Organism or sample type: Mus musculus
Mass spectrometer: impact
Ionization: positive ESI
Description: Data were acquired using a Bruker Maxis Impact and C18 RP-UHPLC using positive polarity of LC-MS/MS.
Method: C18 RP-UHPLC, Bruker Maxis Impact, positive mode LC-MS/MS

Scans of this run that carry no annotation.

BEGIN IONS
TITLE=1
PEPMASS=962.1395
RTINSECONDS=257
120.078 24
201.120 27
219.130 61
295.135 23
323.165 61
332.212 30
392.186 100
393.189 22
395.222 24
410.197 62
481.269 23
491.253 58
509.263 30
526.261 26
580.747 24
622.347 28
685.813 39
686.312 29
840.467 63
841.472 25
845.067 21
845.399 32
845.734 22
882.921 26
883.422 24
948.440 44
948.938 47
949.442 27
END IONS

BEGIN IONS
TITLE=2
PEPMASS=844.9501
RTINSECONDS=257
183.146 35
211.140 49
216.094 67
217.078 93
234.104 86
242.145 45
324.222 30
330.162 17
347.187 40
452.280 38
557.320 100
558.323 30
566.793 28
567.294 17
615.319 59
615.821 40
616.322 16
671.861 37
672.308 17
672.361 34
728.401 30
728.903 26
792.430 29
792.931 31
793.433 15
809.366 41
810.368 15
844.950 40
END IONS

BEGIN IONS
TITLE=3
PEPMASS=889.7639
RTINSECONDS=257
120.078 31
219.131 20
226.114 21
278.144 17
295.134 30
296.153 21
323.166 58
392.187 100
393.188 21
395.222 29
410.198 54
491.253 34
509.263 19
526.260 25
572.234 27
572.737 15
578.270 17
640.355 72
641.358 26
673.324 19
677.299 25
677.800 22
781.299 21
824.874 16
840.896 16
841.398 17
874.407 22
874.907 19
END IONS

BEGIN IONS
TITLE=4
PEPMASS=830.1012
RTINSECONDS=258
116.068 73
120.078 35
136.073 47
217.117 62
219.130 65
226.115 61
245.124 35
263.135 33
295.134 38
308.193 34
323.166 47
337.218 40
340.156 86
365.212 50
392.187 100
409.238 37
410.197 54
453.236 52
485.232 35
491.252 35
537.293 39
609.330 36
638.338 76
747.857 39
753.401 93
754.404 39
821.391 44
821.891 42
END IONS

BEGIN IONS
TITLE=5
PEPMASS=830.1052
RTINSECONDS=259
116.068 50
120.078 42
136.073 40
217.120 62
219.132 47
226.115 50
230.111 27
235.140 27
245.126 32
263.135 39
295.138 35
323.167 50
337.219 30
340.157 77
365.214 45
380.167 31
391.228 28
392.188 84
409.240 37
410.199 48
453.242 41
485.234 33
537.295 32
609.335 41
638.343 53
753.402 100
754.408 33
821.395 27
END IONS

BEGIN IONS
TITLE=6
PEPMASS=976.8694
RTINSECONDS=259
136.074 11
199.177 22
200.135 10
226.116 27
227.173 15
228.131 17
229.115 11
246.141 28
300.152 12
312.164 10
340.158 60
341.158 16
411.185 13
413.236 24
425.245 16
453.240 36
454.238 13
482.218 39
553.287 14
567.283 22
568.268 29
581.285 58
582.291 20
681.349 19
698.374 100
699.375 33
825.477 11
825.973 11
END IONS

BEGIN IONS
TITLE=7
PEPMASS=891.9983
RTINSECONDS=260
136.074 59
169.132 21
181.096 42
183.148 17
197.127 21
211.143 18
258.107 14
275.101 16
292.127 100
293.130 15
295.138 11
310.211 12
323.170 19
342.237 43
392.190 29
395.227 10
410.200 19
421.170 69
422.173 15
572.242 12
617.289 16
640.363 25
677.307 11
681.414 34
681.916 29
682.418 12
730.373 18
891.998 94
END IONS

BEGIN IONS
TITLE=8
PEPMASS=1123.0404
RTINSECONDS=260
86.096 13
183.147 19
202.085 14
211.142 26
212.101 51
219.110 30
316.148 21
332.194 15
337.250 14
422.238 20
429.248 100
430.250 29
462.263 46
463.264 11
464.282 25
480.274 17
491.258 16
560.286 12
859.421 12
859.930 12
942.032 13
949.863 20
964.971 27
965.468 34
965.973 20
1021.983 11
1022.482 18
1123.039 53
END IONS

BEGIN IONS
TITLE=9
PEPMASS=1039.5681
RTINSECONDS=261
120.078 9
129.102 11
136.075 10
159.092 18
187.141 9
229.154 30
315.144 11
337.249 26
360.152 14
462.264 100
463.270 44
464.270 31
465.272 14
480.275 37
481.278 19
482.282 11
498.285 19
538.272 33
656.353 16
688.293 48
689.293 24
691.874 14
747.924 14
748.431 16
787.936 22
788.445 13
788.940 10
816.354 10
END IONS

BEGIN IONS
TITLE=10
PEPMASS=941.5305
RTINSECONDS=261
136.074 35
169.132 10
181.096 23
197.126 10
211.142 11
231.169 13
258.106 8
275.101 10
292.127 64
293.130 10
421.169 54
422.172 12
441.304 22
615.867 13
616.369 8
617.289 12
730.372 18
730.947 20
731.449 16
731.950 8
787.394 7
825.948 17
826.450 16
826.951 8
882.489 14
882.991 14
883.493 8
941.531 100
END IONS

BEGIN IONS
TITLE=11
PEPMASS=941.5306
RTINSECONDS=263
136.074 39
169.132 11
181.096 25
197.127 12
211.142 12
231.168 14
258.107 9
275.101 12
292.127 68
293.130 10
421.169 55
422.172 12
441.305 23
615.867 13
616.369 9
617.289 13
730.373 19
730.948 21
731.449 17
731.951 8
787.394 8
825.948 18
826.449 16
826.952 9
882.490 14
882.991 14
883.493 8
941.531 100
END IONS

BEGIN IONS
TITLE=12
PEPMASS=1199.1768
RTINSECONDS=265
136.074 5
181.095 3
231.168 4
292.127 16
421.169 19
422.172 4
441.305 10
617.287 5
730.372 9
730.947 8
731.378 3
731.449 7
787.393 3
795.467 4
795.973 3
825.948 9
826.449 7
826.950 4
882.489 9
882.991 9
883.490 5
941.029 100
941.531 98
942.032 57
942.533 25
943.035 9
1151.686 6
1152.687 3
END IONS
